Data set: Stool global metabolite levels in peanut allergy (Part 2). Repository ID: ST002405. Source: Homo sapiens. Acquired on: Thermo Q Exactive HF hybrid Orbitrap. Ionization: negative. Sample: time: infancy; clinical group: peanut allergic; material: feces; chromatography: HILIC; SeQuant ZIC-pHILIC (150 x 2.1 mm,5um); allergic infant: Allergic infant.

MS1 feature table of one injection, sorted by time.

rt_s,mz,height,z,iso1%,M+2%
382,181.0055,1.9e5,-,-,-
382,143.1071,1.3e5,-,-,-
382,221.0925,6.9e4,-,-,-
382,173.0452,5.5e4,-,-,-
382,96.9765,4.9e4,-,-,-
382,76.9688,4.8e4,-,-,-
382,125.0349,4.5e4,-,-,-
383,131.0704,2.3e5,-,-,-
383,355.1621,1.6e5,-,-,-
383,364.1248,9.3e4,-,-,-
383,167.0015,7.2e4,-,-,-
383,160.5614,7.0e4,-,-,-
383,147.0972,6.7e4,-,-,-
383,245.0275,5.3e4,-,-,-
383,359.0913,5.2e4,-,-,-
383,345.1777,5.1e4,-,-,-
383,177.0765,4.8e4,-,-,-
383,156.0660,4.3e4,-,-,-
385,130.0866,8.2e4,-,-,-
385,144.0659,7.7e4,-,-,-
385,147.0331,6.3e4,-,-,-
385,167.0009,6.1e4,-,-,-
385,224.0407,5.6e4,-,-,-
385,121.7917,4.7e4,-,-,-
385,129.0910,4.5e4,-,-,-
386,194.0454,7.5e4,-,-,-
386,296.0996,7.1e4,-,-,-
386,95.9787,6.2e4,-,-,-
388,188.0557,2.8e5,-,-,-
388,278.1241,1.4e5,-,-,-
388,283.1186,1.4e5,-,-,-
388,583.3127,8.7e4,-,-,-
388,183.0266,7.3e4,-,-,-
388,175.0607,6.1e4,-,-,-
388,86.9932,6.1e4,-,-,-
389,181.0037,2.3e5,-,-,-
389,400.1609,2.3e5,1,32,-
389,88.0394,1.7e5,-,-,-
389,336.1296,1.6e5,-,-,-
389,157.1227,1.2e5,-,-,-
389,80.0106,9.3e4,-,-,-
389,277.1197,8.6e4,-,-,-
389,237.0721,7.9e4,-,-,-
389,344.1066,7.1e4,-,-,-
389,87.0224,6.6e4,-,-,-
391,291.1523,2.4e5,-,-,-
391,134.0364,1.8e5,-,-,-
391,351.0891,1.5e5,-,-,-
391,316.1051,1.4e5,-,-,-
391,244.1299,1.3e5,-,-,-
391,352.1084,1.1e5,-,-,-
391,88.0108,8.9e4,-,-,-
391,161.5303,8.0e4,-,-,-
391,136.0473,7.8e4,-,-,-
391,147.0980,7.8e4,-,-,-
391,326.1245,7.5e4,-,-,-
391,384.1294,7.5e4,-,-,-
391,250.1044,7.0e4,-,-,-
393,84.9501,2.2e5,-,-,-
393,431.2221,2.0e5,1,15,-
393,365.0852,1.5e5,-,-,-
393,143.1071,1.5e5,-,-,-
393,223.0457,1.2e5,-,-,-
393,96.9688,9.1e4,-,-,-
393,165.0551,8.9e4,-,-,-
393,129.0549,7.9e4,-,-,-
393,434.1390,7.4e4,-,-,-
394,148.0689,2.3e5,-,-,-
394,337.1097,1.8e5,-,-,-
394,182.0101,1.8e5,-,-,-
394,180.9626,1.6e5,-,-,-
394,374.1638,1.5e5,-,-,-
394,121.0287,1.3e5,-,-,-
394,356.1349,1.3e5,-,-,-
394,119.0492,1.2e5,-,-,-
394,93.0336,1.2e5,-,-,-
394,90.9703,1.1e5,-,-,-
394,95.9792,9.3e4,-,-,-
394,235.0821,9.0e4,-,-,-
394,199.1696,7.7e4,-,-,-
395,300.3530,1.9e5,-,-,-
395,181.1388,1.5e5,-,-,-
395,385.0598,1.5e5,-,-,-
395,244.0459,1.2e5,-,-,-
395,181.0864,1.1e5,-,-,-
395,72.9918,9.4e4,-,-,-
395,107.8841,7.0e4,-,-,-
395,107.8831,4.4e4,-,-,-
395,86.3670,4.3e4,-,-,-
397,134.0366,2.6e5,-,-,-
397,370.0977,1.8e5,-,-,-
397,171.0518,1.4e5,-,-,-
397,88.0391,1.3e5,-,-,-
397,175.0606,9.7e4,-,-,-
397,522.1666,9.6e4,-,-,-
397,174.9851,4.3e4,-,-,-
397,77.8963,3.9e4,-,-,-
398,191.0190,2.6e5,-,-,-
398,117.0548,2.5e5,-,-,-
398,220.0611,2.4e5,-,-,-
